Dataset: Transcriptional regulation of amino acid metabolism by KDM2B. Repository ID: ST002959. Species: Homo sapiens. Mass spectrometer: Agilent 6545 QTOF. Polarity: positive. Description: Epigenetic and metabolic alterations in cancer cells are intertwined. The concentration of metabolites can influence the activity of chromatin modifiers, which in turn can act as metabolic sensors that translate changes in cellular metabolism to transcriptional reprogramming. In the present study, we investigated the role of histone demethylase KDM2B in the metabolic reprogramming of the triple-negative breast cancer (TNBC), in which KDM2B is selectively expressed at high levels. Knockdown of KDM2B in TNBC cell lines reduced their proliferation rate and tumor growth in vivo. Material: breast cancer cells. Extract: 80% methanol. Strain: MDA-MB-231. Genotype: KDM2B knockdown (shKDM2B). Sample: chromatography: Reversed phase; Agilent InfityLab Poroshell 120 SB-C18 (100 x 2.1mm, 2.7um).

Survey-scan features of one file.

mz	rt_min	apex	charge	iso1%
485.123	16.51	2.0e5	1	33
316.283	16.52	1.6e6	1	21
299.258	16.52	1.4e6	1	20
302.268	16.52	6.9e5	1	20
332.330	16.52	5.2e5	-	-
330.299	16.52	3.7e5	-	-
531.407	16.52	3.5e5	-	-
564.429	16.52	3.0e5	-	-
256.226	16.52	2.1e5	-	-
263.236	16.53	4.8e5	-	-
372.346	16.53	4.0e5	-	-
344.315	16.53	2.8e5	1	26
329.268	16.53	2.0e5	-	-
320.242	16.53	1.8e5	-	-
321.239	16.53	1.6e5	-	-
116.143	16.55	7.8e5	-	-
484.384	16.56	5.5e5	1	27
488.356	16.57	1.8e5	-	-
116.071	16.59	8.5e5	-	-
468.307	16.59	5.4e5	1	28
528.410	16.59	4.5e5	1	30
290.268	16.59	4.3e5	-	-
339.206	16.59	2.9e5	-	-
237.220	16.59	2.7e5	-	-
90.055	16.59	2.0e5	-	-
193.158	16.59	2.0e5	-	-
459.415	16.60	3.2e5	1	34
163.148	16.60	1.8e5	-	-
226.179	16.62	8.8e5	-	-
242.211	16.62	8.5e5	-	-
243.194	16.62	6.0e5	-	-
505.144	16.62	4.8e5	1	33
209.153	16.62	4.8e5	1	15
269.247	16.62	3.4e5	-	-
198.185	16.62	3.3e5	-	-
572.436	16.62	3.3e5	1	41
259.190	16.62	3.0e5	-	-
211.169	16.62	2.3e5	-	-
181.158	16.62	1.7e5	-	-
408.307	16.62	1.6e5	-	-
358.366	16.63	4.2e5	-	-
386.325	16.63	2.8e5	-	-
173.132	16.63	2.8e5	-	-
298.273	16.63	2.4e5	-	-
111.080	16.63	2.1e5	-	-
173.028	16.63	1.8e5	-	-
616.462	16.64	2.4e5	1	38
312.361	16.64	2.0e5	-	-
191.142	16.64	1.7e5	-	-
227.200	16.65	2.6e5	-	-
315.173	16.65	2.2e5	-	-
390.284	16.66	1.0e6	-	-
329.210	16.66	2.0e5	-	-
418.315	16.66	1.9e5	-	-
325.320	16.67	4.8e5	1	22
660.487	16.67	1.6e5	1	51
494.323	16.69	4.2e5	1	33
328.214	16.69	3.1e5	-	-
235.169	16.69	2.6e5	-	-
221.189	16.69	2.4e5	-	-
362.289	16.69	1.8e5	-	-
399.346	16.69	1.8e5	-	-
293.174	16.69	1.7e5	-	-
319.156	16.71	1.7e5	-	-
127.072	16.72	2.1e5	-	-
90.092	16.72	2.1e5	-	-
374.362	16.72	1.7e5	-	-
288.253	16.74	1.3e6	1	17
316.283	16.74	1.2e6	-	-
396.240	16.74	1.1e6	1	16
253.216	16.74	9.3e5	1	16
314.268	16.74	6.5e5	-	-
225.221	16.74	6.0e5	-	-
293.208	16.74	3.2e5	-	-
379.214	16.74	1.9e5	-	-
342.300	16.74	1.7e5	-	-
328.283	16.74	1.5e5	-	-
327.336	16.76	4.1e5	-	-
278.887	16.76	1.7e5	-	-
255.231	16.77	1.2e6	1	17
370.331	16.77	2.0e5	-	-
317.268	16.78	2.4e5	-	-
223.205	16.79	2.0e5	-	-
272.257	16.81	4.2e5	-	-
298.273	16.81	2.8e5	-	-
425.380	16.81	1.6e5	-	-
339.206	16.83	6.2e5	1	20
430.388	16.83	3.8e5	-	-
171.989	16.84	3.0e5	-	-
197.010	16.85	1.1e6	-	-
163.133	16.85	2.0e5	-	-
672.410	16.85	1.6e5	1	45
716.436	16.86	2.0e5	1	50
414.411	16.86	1.7e5	-	-
383.139	16.87	1.2e6	1	25
372.346	16.87	7.2e5	1	26
192.979	16.87	6.2e5	-	-
400.167	16.87	4.7e5	1	26
367.367	16.87	4.2e5	1	23
400.378	16.87	3.1e5	-	-
428.198	16.87	3.0e5	1	19
480.157	16.87	2.4e5	1	29
456.228	16.87	1.6e5	-	-
463.130	16.87	1.5e5	-	-
281.258	16.88	1.4e6	1	19
371.100	16.88	2.3e5	-	-
278.268	16.90	2.0e5	-	-
261.242	16.90	1.8e5	-	-
388.392	16.91	1.3e6	1	33
353.351	16.92	1.3e6	1	20
141.958	16.92	1.2e6	-	-
494.322	16.92	4.9e5	1	25
417.394	16.92	1.9e5	-	-
532.439	16.93	2.9e5	-	-
174.988	16.94	2.4e5	-	-
183.101	16.94	1.9e5	-	-
322.295	16.95	2.0e5	-	-
344.315	16.97	1.5e6	1	22
326.268	16.97	5.7e5	1	28
310.913	16.97	2.7e5	-	-
395.398	16.97	2.6e5	-	-
185.164	16.97	2.2e5	-	-
173.028	16.97	1.7e5	-	-
502.292	16.98	1.3e6	1	25
636.592	16.98	6.2e5	1	43
438.266	16.98	5.7e5	1	29
366.321	16.98	5.3e5	-	-
369.383	16.98	5.2e5	-	-
330.299	16.98	3.0e5	-	-
438.412	16.98	2.7e5	-	-
397.414	16.98	2.5e5	-	-
398.374	16.98	1.9e5	-	-
372.240	16.98	1.8e5	-	-
360.322	16.99	1.6e6	1	24
311.294	16.99	6.3e5	1	26
425.409	16.99	5.4e5	1	33
416.391	16.99	5.3e5	-	-
321.239	16.99	5.0e5	-	-
381.383	16.99	4.3e5	-	-
302.268	16.99	4.2e5	-	-
328.320	16.99	4.0e5	-	-
454.443	16.99	3.2e5	-	-
458.326	16.99	2.4e5	1	48
343.283	16.99	1.8e5	-	-
420.153	16.99	1.6e5	-	-
323.255	17.00	2.2e5	-	-
385.203	17.00	1.8e5	-	-
544.338	17.01	7.7e5	1	39
410.347	17.01	7.6e5	-	-
265.252	17.01	2.5e5	1	25
253.216	17.02	1.1e6	1	15
272.257	17.02	4.9e5	-	-
520.339	17.02	4.5e5	1	39
293.208	17.02	3.3e5	-	-
274.273	17.02	3.1e5	-	-
324.252	17.02	2.8e5	-	-
586.398	17.02	2.2e5	-	-
298.273	17.03	4.9e5	-	-
370.294	17.03	4.0e5	-	-
454.373	17.05	6.5e5	-	-
402.375	17.05	3.6e5	1	29
122.975	17.06	3.4e5	-	-
380.197	17.07	1.2e6	-	-
498.399	17.07	6.5e5	1	24
700.504	17.07	4.2e5	1	57
283.072	17.07	3.2e5	-	-
450.276	17.07	2.7e5	-	-
385.153	17.07	1.9e5	-	-
346.331	17.07	1.6e5	-	-
436.260	17.08	1.1e6	1	27
542.424	17.08	5.3e5	1	37
647.645	17.08	3.9e5	1	46
405.262	17.08	3.4e5	1	29
414.321	17.08	3.2e5	1	32
459.240	17.08	2.7e5	1	29
318.299	17.09	1.3e6	1	19
422.289	17.09	8.6e5	1	33
267.267	17.09	5.7e5	-	-
123.055	17.09	3.9e5	-	-
482.323	17.09	1.9e5	-	-
327.336	17.09	1.6e5	-	-
381.296	17.10	8.6e5	1	22
586.452	17.10	6.4e5	1	37
407.278	17.10	3.5e5	-	-
404.372	17.10	3.2e5	-	-
368.315	17.10	3.2e5	-	-
184.985	17.10	3.1e5	-	-
301.273	17.10	2.3e5	-	-
424.305	17.10	2.0e5	-	-
630.478	17.12	5.5e5	1	31
458.347	17.12	4.1e5	1	23
334.295	17.12	2.7e5	-	-
315.252	17.13	2.6e5	-	-
341.304	17.14	9.3e5	1	21
674.504	17.14	2.1e5	1	43
546.400	17.15	3.6e5	-	-
962.634	17.15	1.9e5	1	64
386.362	17.15	1.6e5	-	-
127.072	17.15	1.6e5	-	-
718.529	17.15	1.5e5	-	-
330.209	17.16	7.7e5	-	-
295.274	17.16	5.8e5	-	-
358.331	17.16	2.2e5	-	-
416.266	17.16	1.7e5	-	-
534.332	17.16	1.6e5	-	-
485.288	17.17	5.3e5	1	29
530.346	17.17	5.3e5	1	37
326.305	17.17	4.9e5	-	-
590.426	17.17	3.4e5	1	36
303.252	17.19	5.8e5	-	-
320.279	17.20	5.2e5	-	-
544.339	17.20	2.9e5	-	-
250.086	17.21	1.1e6	-	-
407.267	17.21	8.0e5	1	31
281.258	17.21	6.8e5	-	-
362.210	17.21	5.4e5	-	-
634.451	17.21	3.6e5	1	34
678.477	17.21	2.5e5	1	41
336.310	17.21	2.4e5	-	-
360.323	17.21	2.2e5	-	-
435.298	17.21	2.2e5	-	-
722.503	17.21	1.8e5	-	-
275.163	17.21	1.7e5	-	-
232.075	17.21	1.5e5	-	-
121.987	17.22	3.5e5	-	-
402.357	17.22	1.8e5	-	-
399.357	17.24	6.1e5	1	28
570.355	17.26	1.7e5	-	-
430.407	17.27	3.2e5	-	-
600.412	17.27	2.1e5	1	38
90.092	17.27	2.0e5	-	-
301.215	17.27	1.5e5	-	-
199.180	17.28	7.5e5	-	-
422.289	17.28	5.7e5	1	27
367.132	17.28	4.4e5	1	23
127.111	17.28	2.9e5	-	-
162.006	17.28	1.9e5	-	-
281.247	17.29	7.0e5	-	-
300.260	17.29	2.9e5	-	-
172.987	17.29	1.9e5	-	-
380.336	17.31	3.9e5	-	-
440.267	17.31	3.2e5	-	-
460.292	17.31	2.0e5	-	-
424.362	17.34	5.3e5	-	-
503.148	17.34	1.7e5	-	-
645.496	17.35	5.0e5	1	28
134.958	17.35	2.0e5	-	-
468.388	17.36	7.1e5	1	26
290.268	17.36	4.8e5	-	-
272.257	17.36	4.4e5	1	20
422.324	17.36	1.6e5	-	-
688.521	17.37	9.9e5	1	37
512.415	17.37	8.1e5	1	29
381.383	17.37	4.7e5	1	30
522.436	17.37	2.9e5	1	35
413.266	17.37	2.4e5	-	-
181.049	17.38	7.6e5	-	-
732.546	17.38	5.7e5	1	38
776.573	17.38	2.1e5	1	50
117.091	17.38	2.0e5	-	-
500.336	17.38	2.0e5	-	-
389.268	17.38	1.8e5	-	-
600.468	17.40	1.6e6	1	35
255.231	17.40	1.1e6	1	20
556.441	17.40	1.1e6	1	30
292.284	17.40	5.8e5	-	-
482.368	17.40	1.7e5	-	-
644.494	17.41	1.4e6	-	-
275.257	17.41	5.7e5	1	15
90.055	17.41	2.0e5	-	-
242.247	17.42	1.5e6	-	-
177.980	17.42	7.5e5	-	-
360.361	17.42	2.6e5	-	-
627.467	17.42	2.5e5	1	41
174.988	17.42	1.7e5	-	-
583.440	17.42	1.6e5	-	-
463.341	17.42	1.5e5	-	-
371.370	17.43	3.7e5	-	-
227.211	17.43	1.8e5	-	-
316.283	17.44	1.5e6	1	20
269.247	17.44	7.7e5	1	16
422.289	17.44	4.7e5	1	25
263.236	17.44	3.9e5	-	-
454.292	17.44	2.4e5	-	-
319.284	17.44	2.1e5	-	-
321.239	17.44	2.1e5	-	-
405.262	17.44	2.0e5	-	-
417.335	17.44	2.0e5	-	-
287.258	17.45	1.9e5	-	-
380.336	17.47	5.6e5	1	25
302.268	17.47	2.3e5	-	-
587.399	17.47	1.6e5	-	-
283.263	17.48	1.5e6	-	-
424.362	17.48	6.2e5	-	-
480.307	17.48	3.6e5	1	26
286.273	17.48	3.0e5	-	-
348.274	17.48	2.5e5	-	-
301.273	17.48	1.6e5	-	-
336.326	17.49	1.5e6	1	25
122.975	17.49	4.1e5	-	-
117.091	17.49	2.4e5	-	-
116.143	17.50	9.9e5	-	-
199.010	17.50	7.2e5	-	-
157.133	17.50	3.6e5	-	-
736.542	17.51	8.6e5	1	54
414.299	17.51	8.4e5	1	33
387.365	17.51	5.8e5	-	-
130.159	17.51	5.0e5	-	-
389.268	17.51	4.9e5	1	21
764.573	17.51	4.1e5	1	59
414.411	17.51	3.5e5	-	-
512.415	17.51	3.2e5	-	-
208.011	17.51	3.0e5	-	-
750.557	17.51	2.7e5	1	53
685.434	17.51	1.6e5	-	-
734.632	17.51	1.6e5	-	-
534.434	17.52	6.2e5	-	-
340.320	17.52	4.4e5	-	-
554.174	17.52	3.1e5	1	47
430.444	17.52	1.8e5	-	-
342.336	17.52	1.7e5	-	-
311.257	17.52	1.6e5	-	-
371.315	17.53	8.8e5	1	23
388.341	17.53	6.1e5	-	-
357.310	17.53	1.8e5	-	-
416.373	17.55	2.8e5	-	-
280.263	17.56	4.8e5	-	-
535.438	17.56	2.7e5	-	-
466.379	17.56	2.0e5	-	-
386.362	17.57	9.5e5	-	-
587.309	17.57	1.8e5	-	-
397.378	17.58	1.9e5	-	-
530.322	17.60	2.5e5	-	-
340.347	17.60	2.2e5	-	-
334.294	17.62	3.5e5	-	-
548.486	17.62	2.9e5	-	-
317.268	17.62	2.5e5	-	-
906.572	17.62	1.9e5	-	-
473.456	17.62	1.8e5	-	-
314.268	17.63	4.6e5	-	-
368.424	17.64	7.6e5	1	26
316.283	17.65	7.8e5	-	-
313.273	17.65	7.4e5	-	-
272.257	17.65	6.4e5	-	-
284.266	17.65	2.5e5	-	-
269.247	17.65	2.1e5	-	-
253.252	17.65	1.9e5	-	-
255.231	17.66	5.6e5	-	-
480.307	17.66	4.3e5	-	-
344.315	17.66	2.6e5	-	-
520.435	17.66	2.5e5	-	-
298.273	17.66	1.8e5	-	-
321.239	17.66	1.5e5	-	-
492.404	17.67	1.1e6	1	31
472.453	17.67	5.3e5	-	-
441.297	17.67	4.9e5	1	34
327.299	17.67	4.5e5	-	-
275.163	17.67	2.1e5	-	-
348.274	17.67	1.9e5	-	-
328.283	17.67	1.8e5	-	-
438.377	17.69	1.4e6	-	-
571.529	17.69	8.1e5	-	-
251.046	17.69	4.7e5	-	-
271.226	17.69	2.2e5	-	-
572.369	17.69	2.1e5	-	-
395.355	17.69	1.9e5	-	-
306.299	17.69	1.6e5	-	-
582.592	17.70	9.5e5	1	37
384.345	17.70	1.6e5	-	-
90.092	17.71	1.7e5	-	-
734.568	17.71	1.5e5	-	-
300.289	17.73	6.0e5	1	17
180.050	17.73	1.5e5	-	-
350.326	17.74	4.4e5	-	-
229.198	17.74	2.8e5	-	-
598.459	17.74	1.9e5	-	-
702.534	17.76	8.6e5	1	42
641.483	17.76	2.9e5	-	-
458.438	17.76	2.2e5	-	-
127.072	17.76	1.6e5	-	-
455.312	17.76	1.5e5	-	-
492.322	17.77	1.0e6	1	36
391.202	17.77	7.8e5	-	-
394.351	17.77	7.5e5	-	-
367.335	17.77	4.7e5	1	33
520.353	17.77	3.5e5	1	31
381.383	17.77	2.8e5	-	-
548.386	17.77	2.6e5	-	-
269.258	17.77	2.2e5	-	-
790.588	17.77	2.2e5	-	-
377.325	17.77	1.9e5	-	-
567.497	17.78	5.7e5	-	-
746.561	17.78	5.0e5	1	44
346.294	17.78	3.6e5	-	-
439.381	17.78	3.5e5	-	-
327.288	17.78	1.5e5	-	-
200.164	17.79	8.3e5	1	12
309.289	17.79	6.3e5	-	-
417.299	17.80	1.9e5	-	-
311.294	17.80	1.8e5	-	-
